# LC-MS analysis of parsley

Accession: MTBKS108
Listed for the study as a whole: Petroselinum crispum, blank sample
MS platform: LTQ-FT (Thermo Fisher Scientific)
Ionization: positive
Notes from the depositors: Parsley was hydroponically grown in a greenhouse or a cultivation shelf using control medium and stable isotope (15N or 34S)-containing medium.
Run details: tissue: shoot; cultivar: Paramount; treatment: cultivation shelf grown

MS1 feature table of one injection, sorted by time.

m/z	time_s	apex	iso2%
1335.044	4165	1.7e5	-
1336.714	4168	1.5e5	-
583.255	4258	1.7e5	6
247.060	4258	1.6e5	-
247.060	4269	5.8e5	-
247.060	4274	5.9e5	1
217.049	4284	1.0e6	-
258.076	4290	1.6e5	-
217.049	4291	1.2e6	2
243.052	4291	1.5e5	-
677.374	4301	5.7e5	8
694.400	4301	2.9e5	8
659.363	4301	1.6e5	-
811.308	4344	2.5e5	10
404.206	4344	1.6e5	-
387.180	4346	3.1e5	-
790.379	4346	2.3e5	14
425.136	4346	1.7e5	8
487.290	4371	3.7e5	3
504.316	4371	3.6e5	2
325.237	4371	1.8e5	-
469.279	4373	4.7e5	3
614.310	4383	1.8e5	-
691.092	4383	1.6e5	-
253.082	4385	2.7e5	21
614.333	4387	1.9e5	-
552.901	4387	1.6e5	-
253.086	4389	7.4e6	1
505.164	4389	4.8e5	-
614.344	4391	1.5e5	-
552.884	4393	2.0e5	-
964.825	4393	1.8e5	-
519.212	4393	1.6e5	-
962.246	4393	1.6e5	-
562.952	4393	1.5e5	-
614.317	4395	2.2e5	-
691.104	4395	1.9e5	-
552.893	4395	1.8e5	-
517.718	4395	1.7e5	-
614.325	4397	1.6e5	-
599.409	4408	7.7e5	10
476.277	4487	1.9e5	-
317.102	4504	1.1e6	1
750.195	4508	1.8e5	-
287.087	4510	2.1e5	-
478.107	4510	1.8e5	-
615.140	4510	1.8e5	-
614.344	4512	2.1e5	-
552.911	4512	1.9e5	-
691.133	4512	1.7e5	-
328.118	4512	1.5e5	-
592.149	4515	5.0e5	-
614.330	4515	2.4e5	-
964.826	4515	2.0e5	-
552.899	4515	2.0e5	-
962.245	4515	1.9e5	-
967.420	4515	1.6e5	-
878.735	4515	1.6e5	-
843.097	4515	1.6e5	-
614.741	4515	1.5e5	-
562.073	4515	1.5e5	-
516.974	4515	1.5e5	-
600.637	4517	4.7e5	-
614.320	4517	2.2e5	-
517.718	4517	2.0e5	-
691.112	4517	1.9e5	-
519.212	4517	1.9e5	-
562.953	4517	1.8e5	-
1120.612	4517	1.4e5	-
287.091	4518	1.2e7	1
573.175	4518	1.6e6	4
735.191	4518	6.8e5	-
478.108	4518	2.2e5	-
328.118	4518	2.1e5	-
750.204	4518	1.7e5	-
203.034	4520	3.4e5	-
287.087	4520	2.9e5	-
878.233	4520	2.0e5	-
552.874	4520	1.4e5	-
600.135	4522	6.8e5	-
477.606	4523	4.8e5	-
691.097	4523	1.6e5	-
592.650	4525	3.3e5	-
203.034	4525	2.7e5	-
614.301	4525	1.5e5	-
614.310	4527	2.0e5	-
552.883	4529	1.7e5	-
746.280	4531	2.4e5	14
535.196	4532	1.4e5	-
679.390	4556	2.1e5	7
220.168	4567	2.6e5	-
220.169	4573	5.2e5	-
220.170	4581	3.4e5	-
518.324	4637	4.5e5	3
1102.819	4677	4.5e5	-
1102.569	4679	3.3e5	-
1103.321	4679	2.5e5	-
478.292	4695	1.4e6	2
359.221	4697	1.9e5	-
341.211	4699	1.8e5	-
599.409	4712	6.8e5	8
655.389	4744	6.1e5	6
672.416	4744	2.9e5	6
478.292	4776	1.8e6	2
234.185	4804	4.7e5	1
234.185	4808	4.5e5	1
520.339	4893	2.8e6	2
583.414	4923	1.4e6	7
471.214	4960	1.9e5	5
433.258	4962	1.1e6	3
455.240	4962	1.8e5	-
450.285	4964	1.5e5	-
355.227	4966	4.3e5	3
373.237	4966	4.1e5	3
520.328	4984	1.8e5	4
520.339	4986	4.2e6	2
1039.674	4986	2.2e5	20
454.292	5023	1.6e6	1
343.227	5054	1.6e5	-
248.201	5153	1.5e5	-
301.107	5163	3.5e5	-
233.044	5163	1.9e5	-
233.044	5169	1.6e5	-
203.034	5218	4.4e5	-
203.033	5218	3.0e5	-
560.159	5218	1.8e5	-
244.060	5218	1.8e5	-
271.096	5220	6.9e5	2
203.034	5236	1.8e5	-
496.339	5365	2.9e6	2
991.673	5367	2.3e5	15
522.355	5411	1.7e5	-
618.428	5501	4.6e5	8
522.355	5596	2.5e5	-
618.428	5640	5.0e5	7
719.377	5684	4.1e5	-
663.410	5684	2.8e5	-
703.403	5684	2.5e5	-
645.400	5684	2.0e5	8
698.447	5688	8.0e5	-
720.381	5691	1.5e5	7
371.222	5727	2.8e5	-
710.448	5727	2.1e5	-
731.377	5727	1.5e5	7
393.203	5729	5.5e5	3
353.211	5729	3.3e5	3
693.421	5729	1.4e5	8
618.428	5742	3.9e5	10
864.527	5839	1.4e5	14
617.421	5936	2.4e5	-
938.562	5942	7.9e5	15
903.527	5944	2.8e5	20
599.409	5950	1.3e6	-
615.405	5950	5.9e5	6
581.399	5970	2.4e5	-
794.506	5982	2.4e5	9
959.493	5984	3.7e5	-
583.415	6007	2.6e5	9
600.418	6007	2.5e5	9
959.493	6013	3.9e5	-
938.563	6015	6.4e5	-
618.428	6024	4.9e5	17
726.479	6026	3.4e5	9
794.506	6028	3.4e5	10
815.436	6028	1.9e5	8
818.542	6030	1.5e5	-
600.418	6036	1.6e5	-
618.428	6056	1.0e6	21
601.426	6056	1.6e5	10
617.421	6058	2.3e5	-
600.419	6068	1.4e5	-
794.506	6077	1.9e5	-
780.526	6081	4.1e5	11
745.489	6081	1.8e5	15
623.250	6081	1.7e5	8
583.436	6081	1.4e5	-
618.428	6087	1.1e6	10
601.426	6087	3.1e5	9
666.604	6089	1.5e5	-
617.420	6090	2.3e5	-
890.564	6109	1.4e5	9
744.505	6115	4.6e5	12
780.527	6119	3.6e5	9
778.511	6125	3.8e5	-
866.542	6138	4.8e5	13
553.295	6140	3.8e5	7
607.255	6151	1.7e6	6
778.511	6157	1.9e5	-
491.316	6166	7.8e5	4
529.272	6166	3.1e5	8
473.305	6166	2.4e5	-
601.421	6166	1.7e5	-
513.298	6167	4.8e5	6
555.311	6172	6.0e5	6
563.265	6177	7.2e5	5
639.403	6195	7.3e5	9
617.420	6197	3.5e6	7
655.377	6197	7.4e5	9
1255.820	6197	1.4e5	47
746.522	6201	1.4e5	16
625.267	6206	1.8e5	-
602.430	6208	1.9e5	-
645.416	6211	1.4e5	10
583.416	6217	6.4e5	-
566.408	6217	1.5e5	-
649.411	6219	1.6e5	-
609.272	6220	1.4e5	-
435.290	6227	2.7e5	-
565.405	6231	3.5e5	-
599.408	6232	4.1e7	6
507.348	6232	2.9e5	-
615.405	6234	1.2e6	-
583.416	6239	6.8e5	-
505.331	6249	1.5e6	4
527.314	6249	1.1e6	6
543.288	6249	9.6e5	6
1031.641	6249	7.6e5	24
1026.686	6249	3.3e5	23
487.321	6249	2.8e5	10
1047.615	6249	2.1e5	27
609.271	6251	9.5e5	5
536.374	6251	6.5e5	5
550.390	6251	3.0e5	5
947.515	6257	3.4e5	15
585.452	6257	2.4e5	8
926.585	6259	1.1e6	15
931.542	6261	1.8e5	15
736.500	6299	2.5e5	-
